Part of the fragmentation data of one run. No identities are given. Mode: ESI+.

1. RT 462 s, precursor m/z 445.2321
peak_mz  height
131.0736  104
149.1267  104
153.0853  98
201.0829  113
201.1505  120
231.2176  117
237.1095  102
249.2508  106
256.2390  113
269.1931  111
299.1917  122
333.1129  129
343.1199  129
389.1523  182
401.2347  98
427.3314  270
427.3711  133
428.3669  102
429.3875  97
443.2677  173
443.3352  621
445.2315  999

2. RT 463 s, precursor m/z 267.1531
peak_mz  height
93.0726  99
95.0676  47
121.1059  54
123.0973  73
163.1429  51
191.1831  79
236.0924  61
247.2456  194
248.2091  106
248.2438  84
264.0860  40
265.0986  48
265.1909  52
265.2576  255
267.1570  999

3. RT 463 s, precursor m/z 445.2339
peak_mz  height
136.1177  92
163.1060  79
175.1064  80
179.0673  85
211.0653  107
217.1558  80
233.0693  331
258.9868  95
287.2074  88
299.2275  95
312.2511  142
315.0922  158
329.2325  82
331.1479  85
389.1542  90
389.1812  104
413.3380  98
426.3628  110
427.3602  194
443.3093  387
443.3363  488
445.2332  999

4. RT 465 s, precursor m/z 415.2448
peak_mz  height
119.0856  45
143.0567  66
149.0620  67
172.1223  83
173.1394  58
207.1991  77
211.1487  77
245.1528  127
255.1671  39
266.1636  35
309.2811  121
337.1024  54
339.1920  63
341.1406  63
379.2807  45
381.3255  58
395.2989  47
395.3635  60
397.1770  66
399.2909  88
413.3039  175
415.2432  999

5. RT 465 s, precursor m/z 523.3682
peak_mz  height
101.0610  82
133.0878  130
177.1072  73
181.1202  81
195.1007  61
203.1415  76
205.1483  59
211.0859  54
213.1663  61
229.1710  69
233.0768  55
250.1535  67
275.2410  53
318.2200  66
320.2611  60
326.2535  60
337.1069  61
365.0219  73
465.3271  57
521.3337  103
521.3776  150
523.3615  999

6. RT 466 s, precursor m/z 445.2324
peak_mz  height
84.9352  339
87.0445  393
111.1161  466
121.0569  460
128.9931  351
133.0555  502
155.0838  387
177.0187  339
179.0573  369
201.0729  363
221.2239  629
233.0789  739
269.1281  375
273.1889  539
313.2873  375
381.3461  345
382.3555  605
383.2571  375
409.3118  478
427.3313  811
443.2808  684
443.3326  999

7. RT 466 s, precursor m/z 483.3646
peak_mz  height
95.0848  144
99.0439  152
107.0898  190
123.0993  177
126.0997  105
150.0702  108
171.0582  135
190.1131  262
227.1310  348
273.1407  182
294.2228  102
295.1673  160
310.2449  108
311.2222  113
355.3017  152
366.1273  163
445.2208  155
465.3884  113
481.2630  116
481.3175  268
481.3519  441
483.3639  999

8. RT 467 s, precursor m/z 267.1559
peak_mz  height
113.0883  149
148.0109  63
233.0786  105
249.1349  135
250.1429  171
251.1867  151
265.1037  91
265.2115  132
265.2577  113
267.1554  999

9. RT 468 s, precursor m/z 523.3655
peak_mz  height
141.0838  514
183.2125  643
187.1113  584
211.0854  999
211.1577  366
217.1523  584
217.1958  495
243.1212  326
249.0754  415
310.1638  435
336.9893  495
357.2125  693
363.2424  396
405.3060  396
477.4047  386
479.3499  455
503.3854  376
507.3553  465
520.1874  485
521.1647  455
521.2993  505
521.3875  554

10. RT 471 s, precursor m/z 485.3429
peak_mz  height
121.0598  848
205.1470  547
227.1070  561
283.1411  493
311.2623  451
327.2051  479
327.2707  657
336.3194  465
351.1856  520
387.3275  684
423.3203  630
425.3000  739
439.3217  369
453.7030  178
469.3083  520
480.7840  356
482.2917  643
483.2527  561
483.2894  561
483.3354  999
483.3792  684

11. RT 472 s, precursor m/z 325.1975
peak_mz  height
107.0876  69
125.1024  58
153.1495  42
165.1108  43
168.0931  36
179.1815  29
183.1392  44
247.2415  32
265.2364  73
268.0691  14
323.1528  35
323.1751  32
323.2075  46
323.2417  18
323.3222  40
325.1972  999

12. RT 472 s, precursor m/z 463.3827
peak_mz  height
95.0884  179
106.0686  119
164.9940  153
165.1634  113
177.1085  133
179.1259  131
185.1191  119
233.1415  111
233.2334  127
261.2374  195
273.1916  167
343.2624  143
343.3390  205
344.3564  135
361.2767  187
385.3449  197
427.2916  236
427.3521  215
445.3621  999
446.3096  171
446.3346  264
446.3750  218

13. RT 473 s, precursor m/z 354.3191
peak_mz  height
102.0926  256
113.0725  327
131.0881  595
147.0776  303
150.0670  404
155.1709  363
223.1026  232
223.1785  268
230.1344  553
279.2429  369
283.1520  309
283.2497  303
313.2888  268
317.3008  291
318.3285  250
330.2991  268
331.3033  999
332.3032  333
335.3376  315
336.3347  291
349.3006  303
354.3188  797

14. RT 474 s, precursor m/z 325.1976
peak_mz  height
125.1193  31
173.1279  52
215.1088  71
247.2453  55
265.2640  54
266.2567  49
269.1743  46
269.2296  120
275.2660  55
323.1677  71
325.1999  999

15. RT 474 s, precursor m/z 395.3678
peak_mz  height
97.1047  390
119.0783  457
126.1322  561
159.1118  476
187.1605  495
193.1973  571
195.1226  704
201.1629  999
227.1773  675
241.1961  495
257.2226  523
268.1359  409
287.2643  495
307.1974  390
309.2528  419
311.2734  495
337.1059  695
338.0605  466
389.1803  390
393.2298  932
393.2962  400
393.3375  590

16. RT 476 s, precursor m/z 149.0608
peak_mz  height
105.0278  999

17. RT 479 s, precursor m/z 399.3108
peak_mz  height
121.1001  192
132.0982  161
135.0559  172
153.0594  175
171.1209  156
189.1357  93
267.2725  107
303.2271  85
379.3198  167
382.3382  145
397.1948  104
397.3023  977
397.3366  999
399.3054  717

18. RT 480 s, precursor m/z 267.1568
peak_mz  height
247.2511  110
249.1476  56
249.1994  20
267.1529  999

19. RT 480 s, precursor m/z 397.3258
peak_mz  height
147.1217  84
157.0918  125
217.1169  120
227.1653  74
228.1876  72
241.2018  41
336.1502  62
337.1059  307
338.0991  149
394.6561  26
395.3103  106
395.3642  38
395.3932  53
397.3230  999

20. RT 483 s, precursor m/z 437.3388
peak_mz  height
121.0970  72
125.0996  68
135.1190  73
155.1804  55
173.0912  42
173.1281  86
190.1494  41
255.1796  75
280.2273  56
281.1364  51
285.2251  52
305.0661  67
323.2690  48
337.2803  68
355.1388  54
389.2566  44
407.2860  46
419.3351  73
423.1507  66
424.3479  51
435.2924  53
437.3403  999

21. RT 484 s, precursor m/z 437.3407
peak_mz  height
141.1285  38
163.1073  42
183.1204  40
189.1636  45
213.1231  55
215.1403  73
215.1635  35
219.1770  40
227.1707  41
231.1364  80
250.1723  44
253.1997  34
257.0652  35
261.1125  37
281.1527  41
331.2673  37
373.2952  39
377.3267  42
417.3430  34
419.3381  62
421.3656  73
437.3400  999

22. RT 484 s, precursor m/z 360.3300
peak_mz  height
105.0701  289
106.0412  217
106.0772  223
122.0986  680
133.1063  132
163.0241  147
163.0760  999
164.0848  199
178.0760  99
257.2525  141
341.3001  69
343.1567  99
344.2990  135

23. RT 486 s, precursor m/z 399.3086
peak_mz  height
119.0856  151
157.0875  166
159.1244  105
175.1135  140
179.1847  131
187.1427  101
189.1178  99
191.1465  90
211.1511  114
225.9484  107
242.2021  110
248.2287  116
285.1932  105
291.2406  151
291.2676  302
323.2728  105
342.2995  107
381.3895  123
383.2535  96
383.3308  96
397.3366  193
399.3027  999

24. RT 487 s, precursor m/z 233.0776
peak_mz  height
232.2127  36
233.0441  356
233.0764  999
233.1678  25

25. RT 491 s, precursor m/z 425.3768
peak_mz  height
95.0802  142
107.0804  124
109.1056  181
120.0939  132
121.1046  122
161.1309  254
177.1624  157
180.9928  287
187.1431  120
191.1789  242
192.1836  165
205.1996  163
207.1606  161
244.2000  120
245.2202  146
269.2249  120
271.2419  183
311.2567  126
313.2890  124
367.1865  189
407.3872  193
425.3728  999

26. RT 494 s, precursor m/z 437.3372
peak_mz  height
121.0934  837
122.1114  702
149.1339  702
157.1071  500
163.0777  621
201.1133  999
203.1842  837
213.1327  648
217.1678  648
219.1793  824
221.1623  486
227.1208  594
233.0746  513
233.1574  931
235.1540  621
241.2207  486
257.1794  607
263.2425  864
265.2048  797
419.3410  864
420.3401  567
435.2290  445

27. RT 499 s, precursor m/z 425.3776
peak_mz  height
96.0902  252
107.0859  195
109.1031  297
123.1142  222
149.1348  195
159.1233  188
163.1096  184
180.9879  334
190.1612  229
191.1800  248
203.1792  490
205.1558  349
205.1930  346
219.2073  233
232.2061  193
259.2480  195
271.2461  237
313.2538  188
365.1313  250
407.3581  182
423.3619  999
425.3720  830

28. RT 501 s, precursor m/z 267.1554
peak_mz  height
165.0530  131
231.1146  137
267.1537  999

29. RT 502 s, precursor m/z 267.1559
peak_mz  height
197.1080  111
238.1935  87
249.1415  261
267.1546  999

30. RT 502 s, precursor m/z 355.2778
peak_mz  height
111.0374  123
222.0562  89
265.2520  84
313.3418  51
355.2783  999

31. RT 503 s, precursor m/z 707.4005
peak_mz  height
115.0572  66
117.0847  70
175.1127  85
175.1341  93
187.1367  74
268.1589  73
278.2270  64
291.2161  74
297.0180  141
337.0545  76
337.1072  484
365.1373  623
366.1376  132
375.1508  87
495.2914  74
550.2537  80
577.2488  83
651.2766  71
651.3208  69
705.4460  69
705.4945  114
707.4038  999

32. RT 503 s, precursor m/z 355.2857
peak_mz  height
175.1087  118
216.1356  156
257.2069  115
311.1848  96
314.3069  96
333.8237  129
355.2817  999

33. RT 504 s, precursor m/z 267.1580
peak_mz  height
161.0927  999
211.0765  772
249.1852  802

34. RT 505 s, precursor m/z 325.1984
peak_mz  height
93.0725  126
165.1376  99
168.1533  97
173.1812  65
209.1270  97
269.1335  72
291.2022  88
322.6579  40
323.1954  112
323.3839  41
325.1995  999

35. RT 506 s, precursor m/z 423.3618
peak_mz  height
107.0873  354
109.0991  196
125.1295  155
133.1001  224
135.0816  155
137.1376  298
149.1277  214
177.1261  196
180.9905  237
202.1693  199
203.1514  418
205.1599  192
217.1592  181
219.1726  188
245.2039  212
259.2173  155
311.1238  233
327.2627  527
349.1680  237
421.3206  175
421.3561  194
423.3568  999

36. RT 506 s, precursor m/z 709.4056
peak_mz  height
141.1294  83
200.0827  69
226.1673  75
239.1162  78
247.0897  75
291.2213  75
364.9705  71
365.0906  189
365.1381  999
366.1272  92
413.2694  120
423.1848  79
483.3783  72
521.3714  79
651.3240  72
653.3606  145
657.2993  81
707.1597  77
707.2749  104
707.3995  828
707.5251  155
709.4070  974

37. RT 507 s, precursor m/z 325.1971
peak_mz  height
111.1214  114
167.0698  127
179.1811  43
193.1903  96
197.0992  40
213.0524  114
213.1857  59
263.1707  102
263.2344  83
266.2016  61
287.1212  56
307.3595  79
308.2644  76
318.1627  21
323.1977  139
325.1953  999

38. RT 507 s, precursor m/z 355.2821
peak_mz  height
131.0792  150
222.0448  131
238.0978  102
243.1710  107
331.2989  63
335.2451  92
353.2173  31
353.2624  42
353.3012  50
353.3252  97
355.2835  999

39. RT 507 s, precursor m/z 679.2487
peak_mz  height
154.1165  72
174.1249  73
189.1162  76
210.1320  59
243.1036  81
263.1346  59
277.1134  56
291.2022  81
336.9989  75
337.0594  135
337.1042  688
338.0993  181
365.0428  57
365.1373  999
366.1339  281
367.1271  69
370.2664  57
407.3421  50
467.3254  66
641.4637  54
677.3900  50
677.4965  127

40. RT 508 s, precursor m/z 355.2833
peak_mz  height
203.1432  123
241.0844  54
289.1461  84
312.0429  95
320.2559  104
353.2270  78
353.2883  93
355.2815  999

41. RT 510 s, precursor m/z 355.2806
peak_mz  height
117.0685  143
126.1388  131
179.0470  92
233.0808  166
264.0687  77
317.1701  54
332.2858  84
353.1056  158
355.2772  999

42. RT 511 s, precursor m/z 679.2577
peak_mz  height
181.0885  61
233.1182  66
263.0736  58
267.0848  55
283.2579  64
337.0980  742
338.0676  70
338.1168  95
349.2767  53
365.0125  61
365.0675  78
365.1397  999
366.0784  67
366.1358  510
367.1291  63
407.1143  70
549.3969  59
583.3832  54
618.4416  59
677.0930  61
677.4030  86
677.4707  270

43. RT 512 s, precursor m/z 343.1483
peak_mz  height
105.0339  605
163.0108  60
163.0317  160
163.0726  999
164.0780  100
265.2436  151
326.3154  103

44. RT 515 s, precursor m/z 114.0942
peak_mz  height
114.0350  197
114.0579  96
114.0715  126
114.0904  999

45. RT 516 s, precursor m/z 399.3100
peak_mz  height
111.0074  574
139.0397  585
163.0759  402
171.1091  505
175.1522  574
180.1448  505
203.1156  678
235.2289  436
255.1970  356
274.9487  184
307.0794  448
333.3358  999
337.1274  563
361.3485  402
381.3706  620
383.3354  482
397.3459  276

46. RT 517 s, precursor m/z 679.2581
peak_mz  height
87.0445  37
97.1036  40
147.1125  38
181.1469  59
185.1259  47
195.0391  40
198.1479  42
263.1635  40
337.0109  45
337.1030  445
338.1074  192
342.1957  37
365.1367  999
366.1418  219
445.1060  50
509.2852  38
509.3862  54
521.3486  40
618.3987  38
663.4254  50
677.4090  46
677.4843  125

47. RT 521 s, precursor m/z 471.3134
peak_mz  height
93.0717  94
127.1137  104
140.9742  56
218.2081  80
233.0802  56
261.0921  78
267.1658  124
302.1837  74
325.2226  64
397.0824  33
428.3661  73
451.3806  60
468.3649  45
469.3261  54
469.3727  171
469.4539  71
471.3098  999

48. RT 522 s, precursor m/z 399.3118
peak_mz  height
123.0887  201
135.1121  105
173.1422  192
213.1529  113
225.2149  62
233.0835  102
241.1932  99
313.3189  156
337.1011  141
397.3193  88
397.3898  122
399.3135  999

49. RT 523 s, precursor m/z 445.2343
peak_mz  height
121.0613  205
126.1397  100
159.1058  108
163.1497  146
195.0165  113
245.1830  213
259.0240  76
273.1763  111
315.0715  165
367.3314  146
371.1491  167
372.1599  103
389.1528  167
393.2799  92
393.3392  167
411.3375  81
425.2721  151
429.3603  105
438.7204  108
443.2349  170
443.3301  402
445.2369  999

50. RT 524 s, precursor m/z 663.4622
peak_mz  height
243.0997  61
251.0453  82
307.1140  137
327.0103  92
327.0771  269
365.1351  62
383.1368  491
384.1541  103
439.2048  676
440.1364  81
440.1997  190
495.2655  999
496.2772  163
551.2153  68
551.3289  834
552.3336  210
553.3336  125
607.3225  87
607.3878  220
608.3950  100
609.4047  68
663.4593  766

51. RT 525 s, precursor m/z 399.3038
peak_mz  height
182.1169  416
299.1743  999
328.2301  666
331.1425  278
337.1194  778
339.2321  680
397.3356  347
397.3773  833

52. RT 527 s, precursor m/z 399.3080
peak_mz  height
105.0313  90
123.1163  92
126.1380  68
135.1135  80
149.1219  80
190.1680  72
255.1879  39
338.1107  135
338.3308  115
339.0430  80
379.3459  107
381.3575  117
396.3842  102
397.3043  184
399.3130  999

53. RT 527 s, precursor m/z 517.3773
peak_mz  height
157.0878  355
173.0775  245
177.1166  224
190.0944  192
213.1274  174
231.1043  196
233.1169  999
233.9741  117
234.0834  156
234.1238  164
235.1496  210
259.0652  181
260.2635  46
261.1168  192
301.2964  124
309.2104  128
320.2324  206
353.2408  139
419.7281  156
515.3637  306

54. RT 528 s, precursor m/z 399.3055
peak_mz  height
95.0723  95
149.1265  90
163.0847  120
219.1406  47
219.1943  66
229.1532  122
255.1780  66
259.2441  97
337.1004  68
338.0919  72
356.3127  75
363.3059  49
379.3500  128
381.3825  102
394.2751  117
397.2191  41
397.2795  70
397.3551  68
399.3113  999

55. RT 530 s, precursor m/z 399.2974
peak_mz  height
126.1351  790
132.0297  290
189.1582  338
261.0895  999
267.1985  902
337.0958  902
339.3579  725
382.0298  435
383.3554  693
397.2869  500
397.3560  580
397.4282  628

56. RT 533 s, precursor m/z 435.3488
peak_mz  height
124.0842  19
171.1161  46
173.1154  46
229.1945  78
281.0927  38
375.2795  17
376.1507  28
377.2805  33
377.3222  57
379.2421  50
419.2200  40
419.3837  14
433.0642  35
433.2254  37
433.2945  36
433.3424  48
433.3930  36
435.3461  999

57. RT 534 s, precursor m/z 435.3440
peak_mz  height
98.9866  177
123.1224  201
136.0284  118
163.1137  145
253.1905  118
254.1967  106
298.2424  118
363.2286  68
399.8813  44
419.3678  133
433.2944  139
435.3406  999

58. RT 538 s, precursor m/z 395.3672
peak_mz  height
97.1071  727
106.0775  403
131.0910  394
137.1281  692
145.0447  333
145.1035  649
159.1203  674
161.0712  412
171.1051  570
173.1288  403
185.1299  543
195.1244  473
219.2026  762
222.2399  429
235.2540  552
283.2306  245
323.2721  482
329.3129  324
337.1115  999
337.2932  184
377.2668  307
378.3361  289

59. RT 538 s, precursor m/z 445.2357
peak_mz  height
111.1158  541
135.0790  398
179.0638  375
201.1598  210
245.2767  150
259.0420  653
260.0173  308
287.0971  346
315.0329  308
315.1010  406
333.1004  481
345.1864  195
389.1658  999
391.1267  135
396.4307  300
414.4122  518
426.9458  188
430.1013  188
443.1962  315
443.3023  984
443.3371  683

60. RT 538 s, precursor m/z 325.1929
peak_mz  height
136.9917  60
191.1036  54
192.1777  71
211.0749  91
261.8981  56
305.3181  48
307.1426  47
307.2099  54
323.2560  46
325.1977  999

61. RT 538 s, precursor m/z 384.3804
peak_mz  height
209.2192  999
300.1348  630
309.2128  645
328.2836  691
366.3671  599
368.1718  461
370.3375  430
382.2676  507
382.3386  369

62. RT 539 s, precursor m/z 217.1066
peak_mz  height
190.0943  999

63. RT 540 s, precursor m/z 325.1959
peak_mz  height
136.9917  705
139.1155  500
149.0627  764
156.9890  602
171.0699  969
184.1054  793
193.0609  969
205.1076  749
213.0510  500
237.0666  999

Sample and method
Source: Homo sapiens
Acquired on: maXis
Material: skin swab
Clinical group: deceased
Treatment: decomposition of donor body outdoors
Extract: 80% methanol
Method: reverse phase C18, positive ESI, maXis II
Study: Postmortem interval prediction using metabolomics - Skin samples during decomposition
